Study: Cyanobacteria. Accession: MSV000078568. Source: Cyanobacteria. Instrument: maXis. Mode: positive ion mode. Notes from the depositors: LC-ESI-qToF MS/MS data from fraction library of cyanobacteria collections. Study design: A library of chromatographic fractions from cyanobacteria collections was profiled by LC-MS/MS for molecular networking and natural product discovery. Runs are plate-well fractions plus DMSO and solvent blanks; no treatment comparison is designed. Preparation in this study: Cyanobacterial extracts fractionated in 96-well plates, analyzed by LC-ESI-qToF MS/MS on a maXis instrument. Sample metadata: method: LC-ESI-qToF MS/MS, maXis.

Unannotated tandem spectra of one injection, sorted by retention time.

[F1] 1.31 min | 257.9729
#1 [256.265, 16]
#2 [235.936, 11]
#3 [201.180, 18]
#4 [198.968, 12]
#5 [196.958, 31]
#6 [178.945, 100]
#7 [163.029, 10]
#8 [134.954, 28]
#9 [134.030, 11]
#10 [133.083, 10]

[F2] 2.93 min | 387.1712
#1 [387.177, 100]
#2 [385.163, 37]
#3 [372.238, 26]
#4 [339.146, 20]
#5 [326.104, 21]
#6 [307.190, 20]
#7 [249.119, 31]
#8 [220.143, 26]
#9 [154.044, 23]
#10 [145.099, 24]

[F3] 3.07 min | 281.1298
#1 [263.162, 13]
#2 [261.146, 9]
#3 [245.153, 10]
#4 [229.075, 8]
#5 [217.159, 8]
#6 [203.086, 10]
#7 [202.084, 100]
#8 [193.123, 9]
#9 [152.050, 13]
#10 [101.001, 8]

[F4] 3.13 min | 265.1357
#1 [263.158, 70]
#2 [263.121, 91]
#3 [252.131, 51]
#4 [245.152, 100]
#5 [227.142, 54]
#6 [198.075, 50]
#7 [163.109, 80]
#8 [137.099, 85]
#9 [135.123, 48]
#10 [129.090, 51]

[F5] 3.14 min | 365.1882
#1 [363.173, 100]
#2 [345.165, 80]
#3 [278.231, 78]
#4 [257.123, 89]
#5 [247.123, 89]
#6 [232.154, 60]
#7 [225.069, 64]
#8 [205.083, 84]
#9 [153.090, 97]
#10 [113.062, 86]

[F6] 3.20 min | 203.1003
#1 [203.104, 100]
#2 [174.057, 11]
#3 [172.099, 11]
#4 [162.048, 9]
#5 [160.114, 9]
#6 [159.035, 9]
#7 [157.072, 8]
#8 [146.062, 14]
#9 [136.043, 10]
#10 [132.037, 8]

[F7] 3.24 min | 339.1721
#1 [337.164, 23]
#2 [305.170, 88]
#3 [303.149, 29]
#4 [279.123, 25]
#5 [221.114, 60]
#6 [207.098, 100]
#7 [180.134, 25]
#8 [179.070, 56]
#9 [167.031, 31]
#10 [158.152, 57]

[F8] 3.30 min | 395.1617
#1 [395.167, 100]
#2 [393.285, 7]
#3 [357.151, 6]
#4 [323.031, 5]
#5 [265.106, 6]
#6 [259.084, 6]
#7 [235.265, 5]
#8 [219.098, 10]
#9 [142.936, 7]
#10 [121.068, 6]

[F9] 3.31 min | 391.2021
#1 [374.240, 28]
#2 [373.235, 17]
#3 [373.186, 19]
#4 [372.234, 100]
#5 [290.989, 17]
#6 [235.152, 19]
#7 [157.103, 23]
#8 [155.078, 16]
#9 [124.075, 15]
#10 [117.070, 21]

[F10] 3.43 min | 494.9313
#1 [405.908, 91]
#2 [403.911, 76]
#3 [401.914, 49]
#4 [377.914, 42]
#5 [375.915, 48]
#6 [373.923, 20]
#7 [191.973, 27]
#8 [189.976, 80]
#9 [187.979, 100]
#10 [152.002, 32]

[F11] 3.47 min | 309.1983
#1 [309.202, 100]
#2 [307.186, 14]
#3 [238.976, 8]
#4 [235.170, 5]
#5 [219.985, 6]
#6 [219.090, 7]
#7 [210.981, 9]
#8 [194.035, 10]
#9 [153.979, 6]
#10 [125.071, 7]

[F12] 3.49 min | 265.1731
#1 [265.175, 100]
#2 [263.126, 10]
#3 [250.150, 11]
#4 [248.102, 8]
#5 [247.168, 15]
#6 [189.123, 8]
#7 [177.086, 9]
#8 [168.063, 8]
#9 [145.098, 8]
#10 [109.065, 8]

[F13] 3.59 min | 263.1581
#1 [263.161, 100]
#2 [261.253, 6]
#3 [261.129, 26]
#4 [247.161, 5]
#5 [231.089, 5]
#6 [225.046, 5]
#7 [208.080, 5]
#8 [203.106, 10]
#9 [121.017, 5]
#10 [109.102, 6]

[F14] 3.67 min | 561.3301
#1 [461.254, 11]
#2 [459.230, 12]
#3 [319.140, 11]
#4 [304.157, 11]
#5 [303.153, 100]
#6 [285.142, 26]
#7 [281.171, 16]
#8 [257.114, 13]
#9 [229.080, 13]
#10 [187.068, 11]

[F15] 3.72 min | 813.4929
#1 [556.322, 42]
#2 [555.318, 100]
#3 [315.147, 50]
#4 [298.139, 55]
#5 [297.137, 94]
#6 [281.172, 30]
#7 [279.127, 82]
#8 [247.086, 33]
#9 [229.075, 61]
#10 [211.064, 70]

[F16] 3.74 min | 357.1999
#1 [357.202, 34]
#2 [355.281, 9]
#3 [355.189, 12]
#4 [307.157, 6]
#5 [297.135, 8]
#6 [282.173, 29]
#7 [281.172, 100]
#8 [279.125, 10]
#9 [217.203, 7]
#10 [207.099, 51]

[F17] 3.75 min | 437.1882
#1 [437.192, 100]
#2 [435.238, 11]
#3 [421.237, 11]
#4 [408.961, 15]
#5 [406.980, 10]
#6 [404.975, 14]
#7 [393.120, 12]
#8 [380.183, 19]
#9 [357.210, 13]
#10 [315.155, 12]

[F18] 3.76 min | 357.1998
#1 [357.202, 60]
#2 [355.276, 17]
#3 [355.240, 10]
#4 [355.185, 7]
#5 [282.172, 15]
#6 [281.172, 100]
#7 [235.136, 7]
#8 [220.934, 7]
#9 [208.101, 10]
#10 [207.099, 60]

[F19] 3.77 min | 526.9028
#1 [407.905, 30]
#2 [405.907, 85]
#3 [403.912, 76]
#4 [401.913, 56]
#5 [377.912, 43]
#6 [375.916, 52]
#7 [373.921, 40]
#8 [189.975, 83]
#9 [187.980, 100]
#10 [152.002, 34]

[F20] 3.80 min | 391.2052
#1 [391.209, 32]
#2 [389.193, 13]
#3 [357.205, 13]
#4 [303.120, 21]
#5 [263.089, 16]
#6 [247.129, 23]
#7 [245.112, 31]
#8 [192.072, 19]
#9 [191.066, 100]
#10 [151.037, 24]

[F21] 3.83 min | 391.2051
#1 [391.208, 20]
#2 [355.184, 17]
#3 [303.117, 33]
#4 [285.157, 13]
#5 [247.130, 49]
#6 [245.115, 39]
#7 [235.131, 13]
#8 [192.070, 15]
#9 [191.068, 100]
#10 [179.068, 13]

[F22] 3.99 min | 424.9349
#1 [424.935, 100]
#2 [422.942, 39]
#3 [380.865, 13]
#4 [305.176, 12]
#5 [257.998, 14]
#6 [256.003, 14]
#7 [235.124, 12]
#8 [207.107, 14]
#9 [201.026, 17]
#10 [183.997, 22]

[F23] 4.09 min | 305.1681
#1 [303.215, 14]
#2 [303.154, 26]
#3 [271.168, 8]
#4 [218.971, 9]
#5 [206.129, 34]
#6 [204.001, 8]
#7 [171.081, 7]
#8 [166.055, 12]
#9 [165.051, 100]
#10 [153.071, 9]

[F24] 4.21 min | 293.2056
#1 [293.209, 100]
#2 [291.192, 9]
#3 [276.218, 4]
#4 [273.220, 4]
#5 [235.137, 4]
#6 [221.114, 4]
#7 [160.133, 16]
#8 [107.048, 5]
#9 [105.070, 4]
#10 [95.082, 6]

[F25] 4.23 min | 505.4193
#1 [505.423, 100]
#2 [449.364, 8]
#3 [437.194, 8]
#4 [350.219, 9]
#5 [293.206, 10]
#6 [280.230, 13]
#7 [240.206, 9]
#8 [194.205, 9]
#9 [137.137, 9]
#10 [119.087, 8]

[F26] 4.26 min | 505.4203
#1 [505.424, 100]
#2 [469.399, 6]
#3 [437.227, 6]
#4 [393.294, 5]
#5 [339.261, 5]
#6 [335.290, 8]
#7 [293.207, 17]
#8 [289.178, 5]
#9 [209.157, 8]
#10 [161.134, 5]

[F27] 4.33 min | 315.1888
#1 [315.190, 100]
#2 [313.208, 13]
#3 [313.181, 8]
#4 [313.067, 9]
#5 [271.173, 7]
#6 [264.145, 10]
#7 [253.113, 14]
#8 [195.104, 7]
#9 [191.144, 7]
#10 [144.097, 7]

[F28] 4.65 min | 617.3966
#1 [553.193, 8]
#2 [372.214, 9]
#3 [335.211, 9]
#4 [332.189, 19]
#5 [331.185, 100]
#6 [329.140, 11]
#7 [312.870, 9]
#8 [257.119, 8]
#9 [187.066, 13]
#10 [124.959, 9]

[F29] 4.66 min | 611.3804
#1 [343.177, 48]
#2 [326.169, 19]
#3 [325.166, 62]
#4 [307.157, 84]
#5 [275.117, 26]
#6 [258.110, 20]
#7 [257.105, 100]
#8 [240.095, 24]
#9 [239.097, 66]
#10 [227.093, 28]

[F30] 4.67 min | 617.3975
#1 [335.215, 7]
#2 [332.189, 11]
#3 [331.184, 100]
#4 [314.179, 10]
#5 [313.172, 13]
#6 [257.110, 10]
#7 [245.116, 10]
#8 [216.106, 13]
#9 [173.053, 8]
#10 [145.026, 7]

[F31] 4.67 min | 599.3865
#1 [314.178, 14]
#2 [313.174, 74]
#3 [311.208, 15]
#4 [310.207, 94]
#5 [309.203, 100]
#6 [292.198, 6]
#7 [236.136, 6]
#8 [235.127, 10]
#9 [194.126, 6]
#10 [121.063, 7]

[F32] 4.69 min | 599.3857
#1 [331.185, 8]
#2 [314.178, 12]
#3 [313.174, 85]
#4 [312.216, 9]
#5 [311.207, 15]
#6 [310.207, 83]
#7 [309.203, 100]
#8 [236.135, 11]
#9 [235.131, 18]
#10 [121.062, 9]

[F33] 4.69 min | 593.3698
#1 [310.207, 16]
#2 [309.203, 100]
#3 [235.130, 11]
#4 [194.127, 5]

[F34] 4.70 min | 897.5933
#1 [612.386, 36]
#2 [611.382, 100]
#3 [507.297, 20]
#4 [439.235, 19]
#5 [343.179, 45]
#6 [325.168, 77]
#7 [307.157, 36]
#8 [275.116, 43]
#9 [257.106, 61]
#10 [239.095, 55]

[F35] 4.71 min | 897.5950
#1 [612.388, 18]
#2 [611.382, 100]
#3 [507.300, 26]
#4 [343.178, 23]
#5 [331.185, 16]
#6 [325.168, 40]
#7 [307.158, 38]
#8 [275.116, 28]
#9 [257.106, 43]
#10 [239.095, 45]

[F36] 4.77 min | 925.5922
#1 [923.004, 13]
#2 [922.006, 31]
#3 [640.384, 37]
#4 [639.378, 100]
#5 [611.380, 11]
#6 [353.165, 20]
#7 [331.185, 16]
#8 [313.173, 33]
#9 [257.109, 18]
#10 [245.113, 7]

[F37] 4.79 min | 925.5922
#1 [923.011, 11]
#2 [922.010, 28]
#3 [641.386, 13]
#4 [640.381, 37]
#5 [639.379, 100]
#6 [353.168, 34]
#7 [331.182, 21]
#8 [313.176, 34]
#9 [257.113, 14]
#10 [233.108, 15]

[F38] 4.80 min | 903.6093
#1 [621.373, 5]
#2 [618.400, 18]
#3 [617.399, 54]
#4 [332.188, 19]
#5 [331.185, 100]
#6 [313.175, 25]
#7 [257.111, 23]
#8 [245.112, 14]
#9 [216.110, 5]
#10 [215.101, 5]

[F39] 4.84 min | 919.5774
#1 [639.380, 77]
#2 [635.366, 15]
#3 [634.371, 51]
#4 [633.361, 100]
#5 [597.339, 18]
#6 [529.281, 29]
#7 [353.170, 20]
#8 [347.157, 28]
#9 [331.186, 39]
#10 [313.173, 44]

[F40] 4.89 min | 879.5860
#1 [599.385, 22]
#2 [594.378, 30]
#3 [593.373, 84]
#4 [479.272, 39]
#5 [343.179, 48]
#6 [326.173, 24]
#7 [325.168, 100]
#8 [313.175, 61]
#9 [307.158, 79]
#10 [231.112, 22]

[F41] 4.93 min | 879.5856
#1 [599.386, 33]
#2 [594.376, 39]
#3 [593.373, 95]
#4 [479.271, 48]
#5 [344.186, 24]
#6 [343.180, 78]
#7 [326.169, 22]
#8 [325.167, 99]
#9 [313.173, 100]
#10 [307.158, 56]

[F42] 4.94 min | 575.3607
#1 [309.203, 13]
#2 [292.195, 15]
#3 [291.192, 100]
#4 [207.097, 6]

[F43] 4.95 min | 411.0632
#1 [411.064, 100]
#2 [409.067, 64]
#3 [276.972, 7]
#4 [274.975, 21]
#5 [272.978, 22]
#6 [259.944, 12]
#7 [257.948, 44]
#8 [255.952, 34]
#9 [183.998, 11]
#10 [132.975, 7]

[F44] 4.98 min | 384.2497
#1 [384.251, 18]
#2 [341.133, 6]
#3 [309.202, 100]
#4 [307.162, 6]
#5 [269.170, 7]
#6 [257.946, 5]
#7 [250.040, 5]
#8 [227.013, 6]
#9 [207.098, 23]
#10 [149.137, 5]

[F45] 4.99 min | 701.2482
#1 [434.044, 8]
#2 [433.041, 19]
#3 [432.047, 8]
#4 [431.047, 20]
#5 [430.277, 6]
#6 [398.071, 9]
#7 [395.073, 15]
#8 [313.169, 8]
#9 [292.192, 27]
#10 [291.191, 100]

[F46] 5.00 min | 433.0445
#1 [433.044, 100]
#2 [431.048, 65]
#3 [399.063, 9]
#4 [397.070, 46]
#5 [396.076, 22]
#6 [395.072, 79]
#7 [225.982, 8]
#8 [223.988, 8]
#9 [183.997, 18]
#10 [155.103, 8]

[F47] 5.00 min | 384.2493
#1 [384.252, 8]
#2 [325.177, 10]
#3 [312.153, 7]
#4 [310.206, 11]
#5 [309.262, 8]
#6 [309.203, 100]
#7 [268.163, 8]
#8 [207.099, 54]
#9 [131.950, 7]
#10 [79.099, 7]

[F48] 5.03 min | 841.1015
#1 [436.044, 11]
#2 [435.043, 22]
#3 [434.048, 18]
#4 [433.045, 97]
#5 [432.051, 35]
#6 [431.049, 100]
#7 [397.069, 43]
#8 [396.075, 13]
#9 [395.069, 39]
#10 [393.058, 13]

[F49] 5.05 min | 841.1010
#1 [436.049, 12]
#2 [435.040, 37]
#3 [434.049, 27]
#4 [433.046, 85]
#5 [432.053, 38]
#6 [431.047, 100]
#7 [398.076, 10]
#8 [397.067, 35]
#9 [396.075, 13]
#10 [395.070, 46]

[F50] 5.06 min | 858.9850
#1 [436.041, 11]
#2 [435.040, 37]
#3 [434.046, 18]
#4 [433.046, 92]
#5 [432.052, 29]
#6 [431.046, 100]
#7 [399.064, 10]
#8 [397.068, 46]
#9 [396.080, 15]
#10 [395.071, 37]

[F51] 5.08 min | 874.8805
#1 [452.930, 16]
#2 [450.934, 46]
#3 [449.940, 13]
#4 [448.937, 100]
#5 [447.945, 14]
#6 [446.939, 57]
#7 [412.957, 23]
#8 [410.963, 16]
#9 [339.006, 11]
#10 [257.944, 10]

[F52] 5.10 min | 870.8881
#1 [450.932, 44]
#2 [449.941, 12]
#3 [448.936, 100]
#4 [447.939, 11]
#5 [446.938, 66]
#6 [412.960, 12]
#7 [410.961, 14]
#8 [388.983, 9]
#9 [339.011, 15]
#10 [207.055, 9]

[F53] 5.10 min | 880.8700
#1 [454.928, 21]
#2 [452.930, 40]
#3 [451.933, 21]
#4 [450.932, 100]
#5 [449.937, 17]
#6 [448.935, 63]
#7 [446.937, 18]
#8 [414.951, 31]
#9 [412.958, 38]
#10 [221.972, 19]

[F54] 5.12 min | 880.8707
#1 [455.312, 14]
#2 [454.929, 23]
#3 [452.928, 64]
#4 [451.933, 26]
#5 [450.933, 100]
#6 [449.937, 17]
#7 [448.935, 89]
#8 [447.941, 17]
#9 [446.941, 16]
#10 [414.956, 23]

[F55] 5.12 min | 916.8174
#1 [492.871, 76]
#2 [472.900, 71]
#3 [452.892, 72]
#4 [418.923, 73]
#5 [416.920, 71]
#6 [380.948, 97]
#7 [378.956, 67]
#8 [283.043, 79]
#9 [281.051, 100]
#10 [245.073, 78]

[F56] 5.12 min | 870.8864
#1 [450.931, 37]
#2 [449.939, 17]
#3 [448.936, 100]
#4 [447.941, 12]
#5 [446.938, 91]
#6 [412.959, 15]
#7 [410.961, 30]
#8 [341.009, 10]
#9 [339.012, 13]
#10 [255.952, 10]

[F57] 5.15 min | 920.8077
#1 [918.813, 71]
#2 [791.000, 65]
#3 [789.988, 61]
#4 [417.928, 77]
#5 [378.951, 86]
#6 [319.045, 71]
#7 [283.047, 71]
#8 [281.049, 100]
#9 [257.947, 64]
#10 [245.069, 75]

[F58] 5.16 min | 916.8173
#1 [914.826, 72]
#2 [490.873, 62]
#3 [488.874, 100]
#4 [486.874, 65]
#5 [452.895, 48]
#6 [416.927, 56]
#7 [360.979, 50]
#8 [317.026, 60]
#9 [283.048, 61]
#10 [281.049, 74]

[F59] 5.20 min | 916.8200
#1 [789.984, 89]
#2 [739.026, 89]
#3 [677.971, 100]
#4 [492.887, 72]
#5 [452.897, 77]
#6 [418.924, 66]
#7 [353.039, 72]
#8 [320.031, 69]
#9 [303.983, 73]
#10 [281.059, 67]

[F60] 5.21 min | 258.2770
#1 [258.279, 100]
#2 [256.260, 8]
#3 [240.261, 3]
#4 [230.115, 4]
#5 [221.999, 4]
#6 [219.103, 3]
#7 [215.007, 3]
#8 [213.126, 4]
#9 [167.139, 4]
#10 [157.015, 4]

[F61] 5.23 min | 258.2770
#1 [258.278, 100]
#2 [256.262, 2]
#3 [251.203, 2]
#4 [246.882, 2]
#5 [229.931, 3]
#6 [221.101, 2]
#7 [206.034, 2]
#8 [194.080, 2]
#9 [162.978, 2]
#10 [113.099, 2]

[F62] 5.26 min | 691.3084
#1 [691.315, 100]
#2 [647.447, 11]
#3 [624.843, 9]
#4 [618.279, 9]
#5 [407.180, 9]
#6 [288.971, 10]
#7 [258.957, 9]
#8 [226.947, 9]
#9 [162.977, 9]
#10 [161.042, 9]

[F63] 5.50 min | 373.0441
#1 [373.048, 68]
#2 [290.987, 33]
#3 [288.990, 45]
#4 [286.991, 51]
#5 [259.944, 47]
#6 [257.948, 100]
#7 [255.950, 72]
#8 [203.991, 46]
#9 [201.994, 46]
#10 [132.974, 30]

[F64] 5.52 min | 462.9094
#1 [462.910, 100]
#2 [460.914, 100]
#3 [426.933, 26]
#4 [274.973, 26]
#5 [257.946, 83]
#6 [255.948, 34]
#7 [219.976, 33]
#8 [185.993, 23]
#9 [183.997, 30]
#10 [150.039, 20]

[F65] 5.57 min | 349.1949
#1 [349.197, 100]
#2 [311.197, 6]
#3 [279.155, 7]
#4 [277.145, 6]
#5 [273.936, 8]
#6 [251.071, 6]
#7 [230.037, 6]
#8 [224.186, 6]
#9 [223.134, 6]
#10 [160.047, 6]

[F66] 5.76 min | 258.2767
#1 [258.277, 100]
#2 [256.303, 9]
#3 [256.260, 7]
#4 [245.041, 6]
#5 [237.972, 6]
#6 [227.073, 6]
#7 [209.920, 6]
#8 [187.107, 6]
#9 [137.130, 6]
#10 [123.114, 5]

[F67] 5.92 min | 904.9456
#1 [447.040, 27]
#2 [446.049, 28]
#3 [445.043, 100]
#4 [444.050, 20]
#5 [443.048, 95]
#6 [411.065, 8]
#7 [410.068, 16]
#8 [409.070, 34]
#9 [408.074, 18]
#10 [407.072, 52]

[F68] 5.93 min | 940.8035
#1 [486.892, 9]
#2 [484.896, 47]
#3 [483.901, 9]
#4 [482.898, 100]
#5 [480.901, 43]
#6 [448.917, 6]
#7 [446.920, 19]
#8 [444.924, 12]
#9 [410.943, 19]
#10 [408.946, 15]

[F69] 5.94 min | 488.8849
#1 [488.884, 33]
#2 [486.891, 91]
#3 [450.915, 100]
#4 [448.917, 41]
#5 [414.936, 30]
#6 [412.942, 44]
#7 [386.961, 21]
#8 [257.946, 41]
#9 [187.001, 21]
#10 [183.996, 21]

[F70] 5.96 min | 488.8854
#1 [486.892, 100]
#2 [485.892, 30]
#3 [450.915, 58]
#4 [448.919, 44]
#5 [414.941, 19]
#6 [413.947, 25]
#7 [412.944, 23]
#8 [187.992, 19]
#9 [185.994, 31]
#10 [183.997, 44]

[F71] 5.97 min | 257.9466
#1 [257.948, 100]
#2 [256.300, 54]
#3 [255.950, 84]
#4 [241.970, 33]
#5 [232.963, 22]
#6 [185.996, 56]
#7 [184.000, 55]
#8 [134.976, 47]
#9 [132.973, 48]
#10 [113.890, 23]

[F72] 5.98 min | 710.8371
#1 [480.896, 37]
#2 [426.935, 54]
#3 [424.939, 100]
#4 [422.942, 47]
#5 [416.937, 37]
#6 [408.935, 48]
#7 [386.965, 45]
#8 [219.975, 51]
#9 [185.994, 50]
#10 [183.998, 87]

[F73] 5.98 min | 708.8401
#1 [426.936, 36]
#2 [424.941, 43]
#3 [422.943, 46]
#4 [416.942, 37]
#5 [408.934, 42]
#6 [407.939, 34]
#7 [388.959, 39]
#8 [257.949, 46]
#9 [219.975, 36]
#10 [183.999, 100]

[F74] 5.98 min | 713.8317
#1 [426.936, 42]
#2 [424.938, 60]
#3 [422.943, 37]
#4 [417.941, 42]
#5 [416.939, 38]
#6 [407.936, 37]
#7 [388.964, 37]
#8 [257.946, 40]
#9 [221.971, 38]
#10 [183.999, 100]

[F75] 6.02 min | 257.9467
#1 [257.948, 67]
#2 [256.300, 40]
#3 [255.949, 100]
#4 [232.983, 37]
#5 [211.075, 34]
#6 [185.993, 43]
#7 [183.998, 89]
#8 [173.801, 30]
#9 [149.031, 29]
#10 [133.979, 46]

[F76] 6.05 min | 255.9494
#1 [254.116, 74]
#2 [249.981, 76]
#3 [242.968, 71]
#4 [239.149, 100]
#5 [223.960, 72]
#6 [222.963, 68]
#7 [221.960, 82]
#8 [197.082, 92]
#9 [185.997, 90]
#10 [124.973, 65]

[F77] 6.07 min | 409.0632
#1 [409.067, 87]
#2 [272.978, 22]
#3 [255.950, 33]
#4 [254.991, 68]
#5 [252.995, 100]
#6 [191.017, 23]
#7 [189.023, 21]
#8 [153.045, 25]
#9 [140.053, 19]
#10 [132.974, 18]

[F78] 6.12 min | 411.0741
#1 [411.078, 100]
#2 [409.069, 40]
#3 [274.975, 36]
#4 [257.947, 37]
#5 [256.986, 28]
#6 [255.951, 57]
#7 [254.993, 68]
#8 [252.993, 74]
#9 [154.050, 26]
#10 [153.047, 21]

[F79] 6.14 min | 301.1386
#1 [301.140, 100]
#2 [299.191, 18]
#3 [299.160, 8]
#4 [299.105, 9]
#5 [276.260, 8]
#6 [258.276, 9]
#7 [253.197, 10]
#8 [169.994, 11]
#9 [159.117, 10]
#10 [151.159, 8]

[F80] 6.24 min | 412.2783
#1 [412.282, 100]
#2 [394.271, 13]
#3 [369.179, 12]
#4 [337.237, 33]
#5 [314.209, 15]
#6 [297.205, 60]
#7 [296.198, 11]
#8 [212.101, 15]
#9 [198.088, 15]
#10 [185.078, 25]

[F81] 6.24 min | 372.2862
#1 [372.288, 100]
#2 [316.216, 9]
#3 [304.223, 14]
#4 [302.211, 12]
#5 [288.231, 23]
#6 [286.215, 14]
#7 [284.199, 11]
#8 [122.095, 29]
#9 [105.069, 34]
#10 [95.086, 9]

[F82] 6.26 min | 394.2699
#1 [394.272, 100]
#2 [392.196, 8]
#3 [366.221, 9]
#4 [329.184, 9]
#5 [325.214, 8]
#6 [319.230, 13]
#7 [257.107, 7]
#8 [239.147, 8]
#9 [153.088, 7]
#10 [141.073, 8]

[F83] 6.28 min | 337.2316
#1 [337.233, 62]
#2 [319.224, 8]
#3 [299.170, 6]
#4 [292.243, 6]
#5 [292.058, 5]
#6 [272.946, 5]
#7 [236.133, 19]
#8 [235.130, 100]
#9 [205.159, 5]
#10 [199.091, 5]

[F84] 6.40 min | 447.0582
#1 [447.060, 93]
#2 [445.063, 100]
#3 [444.964, 59]
#4 [443.968, 24]
#5 [411.083, 45]
#6 [410.094, 23]
#7 [409.084, 82]
#8 [225.983, 21]
#9 [223.987, 25]
#10 [186.018, 19]

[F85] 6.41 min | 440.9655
#1 [440.968, 48]
#2 [438.972, 28]
#3 [223.986, 56]
#4 [221.990, 100]
#5 [188.009, 11]
#6 [186.013, 46]
#7 [168.033, 28]
#8 [151.042, 15]
#9 [150.037, 48]
#10 [137.029, 12]

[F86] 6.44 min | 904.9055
#1 [465.947, 35]
#2 [464.950, 51]
#3 [463.949, 30]
#4 [462.950, 100]
#5 [460.955, 41]
#6 [449.054, 23]
#7 [447.062, 23]
#8 [445.062, 39]
#9 [426.971, 34]
#10 [389.006, 22]

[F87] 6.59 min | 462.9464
#1 [462.953, 45]
#2 [460.916, 100]
#3 [426.974, 23]
#4 [406.991, 29]
#5 [404.991, 25]
#6 [274.974, 17]
#7 [259.943, 27]
#8 [257.947, 44]
#9 [255.949, 63]
#10 [185.993, 23]

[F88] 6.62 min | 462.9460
#1 [462.946, 39]
#2 [460.952, 36]
#3 [460.915, 75]
#4 [426.975, 48]
#5 [257.945, 100]
#6 [255.952, 28]
#7 [185.996, 36]
#8 [183.999, 30]
#9 [134.971, 27]
#10 [132.975, 46]

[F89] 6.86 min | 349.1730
#1 [349.178, 100]
#2 [347.255, 11]
#3 [347.186, 6]
#4 [347.116, 7]
#5 [341.149, 6]
#6 [305.216, 6]
#7 [263.158, 6]
#8 [195.125, 6]
#9 [149.095, 6]
#10 [142.075, 7]

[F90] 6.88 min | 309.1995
#1 [309.203, 100]
#2 [307.297, 7]
#3 [307.164, 12]
#4 [269.915, 7]
#5 [258.085, 7]
#6 [257.875, 7]
#7 [252.873, 7]
#8 [247.088, 8]
#9 [245.086, 7]
#10 [180.952, 8]

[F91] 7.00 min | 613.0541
#1 [613.062, 100]
#2 [580.083, 16]
#3 [579.076, 35]
#4 [578.091, 15]
#5 [577.081, 59]
#6 [383.074, 22]
#7 [382.069, 35]
#8 [381.068, 25]
#9 [380.068, 90]
#10 [220.007, 17]

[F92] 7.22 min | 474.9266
#1 [474.933, 23]
#2 [472.931, 20]
#3 [259.946, 21]
#4 [257.948, 83]
#5 [255.949, 100]
#6 [219.973, 22]
#7 [201.996, 18]
#8 [183.996, 49]
#9 [133.002, 15]
#10 [132.974, 40]

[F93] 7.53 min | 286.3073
#1 [286.310, 100]
#2 [284.292, 7]
#3 [268.297, 13]
#4 [265.902, 5]
#5 [263.913, 7]
#6 [257.922, 7]
#7 [225.156, 6]
#8 [220.930, 7]

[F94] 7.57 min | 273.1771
#1 [273.180, 100]
#2 [248.230, 12]
#3 [245.263, 8]
#4 [231.230, 14]
#5 [230.217, 60]
#6 [229.214, 8]
#7 [218.094, 8]
#8 [213.208, 7]
#9 [153.032, 8]
#10 [95.084, 9]

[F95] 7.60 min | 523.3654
#1 [523.369, 44]
#2 [453.160, 6]
#3 [447.923, 6]
#4 [408.216, 8]
#5 [399.332, 7]
#6 [382.284, 8]
#7 [350.353, 7]
#8 [274.181, 10]
#9 [273.179, 100]
#10 [271.184, 6]

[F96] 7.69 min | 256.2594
#1 [219.189, 71]
#2 [213.950, 68]
#3 [213.918, 71]
#4 [202.874, 68]
#5 [199.102, 100]
#6 [184.037, 94]
#7 [182.120, 81]
#8 [175.147, 84]
#9 [140.912, 56]
#10 [123.043, 76]

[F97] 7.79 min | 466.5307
#1 [466.535, 100]
#2 [464.912, 13]
#3 [463.931, 11]
#4 [463.290, 6]
#5 [428.925, 7]
#6 [330.911, 7]
#7 [265.973, 7]
#8 [259.914, 7]
#9 [242.089, 6]
#10 [236.976, 7]

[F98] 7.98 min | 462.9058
#1 [462.910, 94]
#2 [460.915, 84]
#3 [430.720, 42]
#4 [385.263, 38]
#5 [306.032, 38]
#6 [262.922, 41]
#7 [261.144, 56]
#8 [257.950, 100]
#9 [255.957, 38]
#10 [183.999, 61]

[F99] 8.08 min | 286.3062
#1 [286.309, 100]
#2 [284.337, 6]
#3 [284.294, 10]
#4 [268.312, 5]
#5 [261.244, 5]
#6 [243.230, 6]
#7 [225.216, 5]
#8 [195.066, 5]
#9 [187.171, 5]
#10 [145.124, 5]

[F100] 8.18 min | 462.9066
#1 [462.911, 62]
#2 [460.918, 100]
#3 [431.199, 49]
#4 [424.937, 63]
#5 [306.237, 51]
#6 [255.954, 56]
#7 [219.979, 53]
#8 [184.005, 94]
#9 [147.048, 51]
#10 [141.000, 48]

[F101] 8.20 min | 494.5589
#1 [494.565, 100]
#2 [453.220, 7]
#3 [449.015, 8]
#4 [294.956, 11]
#5 [289.934, 7]
#6 [288.921, 7]
#7 [270.320, 9]
#8 [226.949, 11]
#9 [215.128, 10]
#10 [118.084, 7]

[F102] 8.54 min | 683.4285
#1 [683.435, 72]
#2 [548.865, 9]
#3 [478.366, 10]
#4 [467.319, 9]
#5 [355.313, 9]
#6 [355.276, 18]
#7 [354.277, 100]
#8 [288.921, 13]
#9 [282.125, 11]
#10 [226.956, 13]

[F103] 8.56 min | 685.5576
#1 [683.431, 35]
#2 [391.155, 8]
#3 [385.216, 8]
#4 [362.931, 13]
#5 [358.773, 7]
#6 [355.280, 17]
#7 [354.274, 100]
#8 [347.877, 8]
#9 [268.129, 9]
#10 [220.928, 7]

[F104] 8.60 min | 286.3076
#1 [286.310, 100]
#2 [284.335, 5]
#3 [284.291, 11]
#4 [284.168, 7]
#5 [218.121, 4]
#6 [216.030, 5]
#7 [215.053, 4]
#8 [211.093, 4]
#9 [203.038, 4]
#10 [181.157, 4]

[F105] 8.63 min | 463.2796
#1 [463.279, 100]
#2 [356.154, 31]
#3 [343.275, 28]
#4 [259.943, 37]
#5 [221.967, 30]
#6 [204.925, 37]
#7 [185.990, 51]
#8 [183.994, 78]
#9 [177.104, 28]
#10 [54.917, 34]

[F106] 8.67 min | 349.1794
#1 [349.184, 100]
#2 [347.219, 8]
#3 [345.154, 7]
#4 [318.173, 7]
#5 [313.304, 7]
#6 [236.162, 7]
#7 [226.945, 10]
#8 [223.163, 6]
#9 [220.957, 7]
#10 [212.950, 6]

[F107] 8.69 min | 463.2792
#1 [397.211, 63]
#2 [287.172, 70]
#3 [257.949, 100]
#4 [256.954, 61]
#5 [255.951, 83]
#6 [242.287, 62]
#7 [221.970, 58]
#8 [185.995, 90]
#9 [185.005, 59]
#10 [184.003, 80]

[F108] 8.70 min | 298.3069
#1 [298.309, 100]
#2 [275.256, 6]
#3 [257.246, 6]
#4 [231.998, 6]
#5 [228.232, 14]
#6 [214.920, 8]
#7 [184.891, 7]
#8 [159.969, 6]
#9 [158.962, 7]
#10 [125.098, 7]

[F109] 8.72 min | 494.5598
#1 [494.565, 100]
#2 [492.551, 6]
#3 [492.282, 4]
#4 [463.294, 5]
#5 [437.224, 4]
#6 [311.153, 4]
#7 [306.944, 4]
#8 [288.923, 6]
#9 [226.949, 5]
#10 [167.073, 5]

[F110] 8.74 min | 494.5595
#1 [494.566, 100]
#2 [492.550, 4]
#3 [491.292, 4]
#4 [488.267, 4]
#5 [463.779, 4]
#6 [305.861, 4]
#7 [288.921, 11]
#8 [226.956, 8]
#9 [220.936, 4]
#10 [213.082, 4]

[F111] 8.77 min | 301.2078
#1 [301.211, 100]
#2 [275.249, 9]
#3 [259.261, 6]
#4 [258.250, 49]
#5 [257.246, 14]
#6 [240.241, 7]
#7 [178.176, 6]
#8 [153.165, 5]
#9 [133.088, 6]
#10 [109.081, 5]

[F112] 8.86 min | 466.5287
#1 [466.535, 100]
#2 [464.908, 3]
#3 [464.305, 3]
#4 [463.289, 4]
#5 [440.388, 2]
#6 [433.765, 2]
#7 [423.274, 3]
#8 [321.116, 2]
#9 [159.967, 3]
#10 [133.092, 2]

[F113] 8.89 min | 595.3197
#1 [595.326, 100]
#2 [567.298, 19]
#3 [523.303, 23]
#4 [522.303, 17]
#5 [494.263, 8]
#6 [463.290, 7]
#7 [421.240, 14]
#8 [420.217, 7]
#9 [303.007, 6]
#10 [97.064, 6]

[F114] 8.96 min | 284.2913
#1 [284.294, 100]
#2 [282.278, 3]
#3 [268.299, 5]
#4 [265.150, 2]
#5 [261.244, 3]
#6 [200.112, 3]
#7 [159.977, 3]
#8 [116.107, 2]
#9 [115.078, 3]
#10 [102.091, 3]

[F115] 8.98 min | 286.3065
#1 [286.310, 100]
#2 [284.294, 61]
#3 [284.228, 7]
#4 [280.137, 7]
#5 [243.142, 6]
#6 [241.040, 5]
#7 [237.902, 6]
#8 [220.936, 5]
#9 [158.962, 6]
#10 [144.100, 5]

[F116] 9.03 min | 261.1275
#1 [261.130, 100]
#2 [259.284, 11]
#3 [259.228, 5]
#4 [259.205, 5]
#5 [258.277, 5]
#6 [237.881, 6]
#7 [220.937, 6]
#8 [217.155, 7]
#9 [213.924, 5]
#10 [207.876, 5]

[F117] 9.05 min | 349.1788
#1 [349.182, 100]
#2 [347.321, 20]
#3 [347.161, 15]
#4 [347.132, 7]
#5 [347.088, 7]
#6 [346.351, 8]
#7 [303.212, 7]
#8 [229.742, 7]
#9 [149.024, 8]
#10 [122.096, 9]

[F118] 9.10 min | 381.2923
#1 [381.296, 100]
#2 [365.331, 8]
#3 [357.885, 8]
#4 [339.163, 8]
#5 [338.350, 9]
#6 [295.220, 8]
#7 [283.954, 8]
#8 [210.109, 8]
#9 [173.133, 10]
#10 [109.099, 19]
